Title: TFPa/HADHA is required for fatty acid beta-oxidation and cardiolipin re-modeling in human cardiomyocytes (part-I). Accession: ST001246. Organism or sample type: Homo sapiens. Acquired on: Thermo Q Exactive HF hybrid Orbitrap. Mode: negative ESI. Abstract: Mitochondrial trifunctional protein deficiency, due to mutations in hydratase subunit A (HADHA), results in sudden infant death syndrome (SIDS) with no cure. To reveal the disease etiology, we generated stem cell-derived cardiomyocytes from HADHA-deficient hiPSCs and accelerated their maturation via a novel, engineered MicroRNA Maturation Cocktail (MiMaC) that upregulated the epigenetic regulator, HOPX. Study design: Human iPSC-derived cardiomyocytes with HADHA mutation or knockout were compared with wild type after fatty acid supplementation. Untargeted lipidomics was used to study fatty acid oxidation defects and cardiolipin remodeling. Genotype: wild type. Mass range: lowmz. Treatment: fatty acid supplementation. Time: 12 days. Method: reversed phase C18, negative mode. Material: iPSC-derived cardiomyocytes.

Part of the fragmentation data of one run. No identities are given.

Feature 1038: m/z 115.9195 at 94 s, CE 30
m/z (Th) = 89.0133 99.9246 115.9195
Abund = 48 10 100

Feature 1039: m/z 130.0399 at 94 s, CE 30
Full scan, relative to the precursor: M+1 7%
m/z (Th) = 78.3382 89.0133 130.0399
Abund = 11 26 100

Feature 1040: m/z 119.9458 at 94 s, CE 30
m/z (Th) = 72.2148 72.7294 96.1499 105.3276
Abund = 88 90 98 100

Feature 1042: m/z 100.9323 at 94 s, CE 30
m/z (Th) = 85.0911 100.9323
Abund = 1 100

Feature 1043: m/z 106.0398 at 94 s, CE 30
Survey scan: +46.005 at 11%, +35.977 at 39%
m/z (Th) = 77.2070 106.0398
Abund = 3 100

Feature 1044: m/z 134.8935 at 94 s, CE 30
m/z (Th) = 107.8627 110.8952 134.8935
Abund = 1 1 100

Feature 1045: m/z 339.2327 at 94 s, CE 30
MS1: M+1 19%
m/z (Th) = 92.9269 174.9911 220.7549 339.2350
Abund = 4 2 1 100

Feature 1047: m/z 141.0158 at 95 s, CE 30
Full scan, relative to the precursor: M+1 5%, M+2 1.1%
m/z (Th) = 94.4498 127.0519 141.0192
Abund = 42 48 100

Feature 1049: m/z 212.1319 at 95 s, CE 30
m/z (Th) = 92.0494 136.0426 141.0004 146.0964 148.1121 156.0114
Abund = 28 24 31 46 100 21

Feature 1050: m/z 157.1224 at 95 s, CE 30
m/z (Th) = 98.9379 113.9250 130.0408 157.1225
Abund = 30 100 5 100

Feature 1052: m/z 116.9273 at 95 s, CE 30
m/z (Th) = 90.0083 99.9246 116.9272
Abund = 1 24 100

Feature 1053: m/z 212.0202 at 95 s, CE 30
m/z (Th) = 92.0493 136.0426 141.0004 146.0965 148.1121 156.0117
Abund = 24 24 32 46 100 20

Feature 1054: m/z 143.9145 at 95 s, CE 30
m/z (Th) = 99.9245 143.9149
Abund = 100 7

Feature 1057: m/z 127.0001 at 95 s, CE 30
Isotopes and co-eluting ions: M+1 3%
m/z (Th) = 74.4198
Abund = 100

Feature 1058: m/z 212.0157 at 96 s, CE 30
m/z (Th) = 92.0493 134.0271 136.0426 141.0004 146.0966 148.1122 156.0116
Abund = 29 5 22 29 49 100 19

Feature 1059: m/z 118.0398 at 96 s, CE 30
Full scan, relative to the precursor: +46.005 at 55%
m/z (Th) = 88.9325 91.0288 100.9246 118.0395
Abund = 10 54 54 100

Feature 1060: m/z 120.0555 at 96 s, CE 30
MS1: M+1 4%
m/z (Th) = 120.0190 120.0555
Abund = 12 100

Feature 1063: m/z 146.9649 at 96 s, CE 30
m/z (Th) = 78.9322 100.3213 144.8701
Abund = 87 88 100

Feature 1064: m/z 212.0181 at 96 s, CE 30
m/z (Th) = 92.0493 136.0427 141.0004 146.0966 148.1121 156.0116
Abund = 27 21 30 46 100 20

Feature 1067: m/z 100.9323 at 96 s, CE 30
m/z (Th) = 99.9246 100.9323 100.9663
Abund = 74 100 2

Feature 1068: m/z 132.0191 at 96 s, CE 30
m/z (Th) = 77.0134 91.0293 106.9582 132.0192
Abund = 100 33 21 25

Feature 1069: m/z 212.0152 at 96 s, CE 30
m/z (Th) = 92.0494 136.0426 141.0005 146.0965 148.1121 156.0115
Abund = 24 21 31 47 100 18

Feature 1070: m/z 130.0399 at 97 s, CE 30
m/z (Th) = 76.3555 85.8195 89.0130 112.7758 130.0399
Abund = 10 9 44 10 100

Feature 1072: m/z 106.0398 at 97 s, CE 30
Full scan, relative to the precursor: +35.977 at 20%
m/z (Th) = 72.9606 89.3154 91.6012 92.8068 100.0887 103.7217 106.0398
Abund = 3 3 3 3 3 2 100

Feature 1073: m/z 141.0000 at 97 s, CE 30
m/z (Th) = 104.8091
Abund = 100

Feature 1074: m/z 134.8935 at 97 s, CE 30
m/z (Th) = 99.9245 119.9665 134.8936
Abund = 1 1 100

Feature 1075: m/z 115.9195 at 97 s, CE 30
m/z (Th) = 89.0132 99.9245 115.9194
Abund = 73 41 100

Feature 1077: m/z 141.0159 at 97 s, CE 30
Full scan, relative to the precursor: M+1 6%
m/z (Th) = 88.1203 114.0091 141.0194
Abund = 20 27 100

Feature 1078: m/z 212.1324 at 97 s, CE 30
m/z (Th) = 92.0493 134.0270 136.0426 141.0004 146.0965 148.1122 156.0117
Abund = 27 7 22 29 45 100 21

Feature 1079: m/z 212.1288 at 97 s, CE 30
m/z (Th) = 92.0492 136.0428 141.0004 146.0965 148.1122 156.0114
Abund = 28 21 28 48 100 21

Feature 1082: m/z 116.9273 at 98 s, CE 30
m/z (Th) = 90.0084 99.9246 116.9272
Abund = 2 25 100

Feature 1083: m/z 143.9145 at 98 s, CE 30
m/z (Th) = 99.9246 143.9148
Abund = 100 16

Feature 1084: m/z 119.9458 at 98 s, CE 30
m/z (Th) = 85.7147 104.1580 104.5814
Abund = 94 100 92

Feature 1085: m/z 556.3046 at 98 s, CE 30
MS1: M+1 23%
m/z (Th) = 78.9579 140.0109 196.0381 220.7731 242.0431 270.2522 271.2577 331.2646 496.3361 556.3069
Abund = 5 13 3 5 5 5 4 100 4 13

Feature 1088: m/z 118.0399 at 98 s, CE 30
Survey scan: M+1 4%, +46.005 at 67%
m/z (Th) = 91.0290 100.9249 104.9254 118.0400
Abund = 74 43 10 100

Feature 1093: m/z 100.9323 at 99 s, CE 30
m/z (Th) = 99.9246 100.9322 100.9663 101.0598
Abund = 73 100 2 1

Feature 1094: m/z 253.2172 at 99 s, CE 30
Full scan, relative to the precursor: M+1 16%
m/z (Th) = 217.6187 253.2173
Abund = 1 100

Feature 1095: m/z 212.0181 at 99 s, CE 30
m/z (Th) = 92.0493 136.0424 141.0005 146.0966 148.1122 156.0116
Abund = 27 19 31 44 100 21

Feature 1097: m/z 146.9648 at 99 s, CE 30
m/z (Th) = 76.3271 87.7194 97.7886
Abund = 90 90 100

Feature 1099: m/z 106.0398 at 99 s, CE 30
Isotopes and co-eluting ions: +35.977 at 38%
m/z (Th) = 70.2937 87.5964 106.0399
Abund = 3 3 100
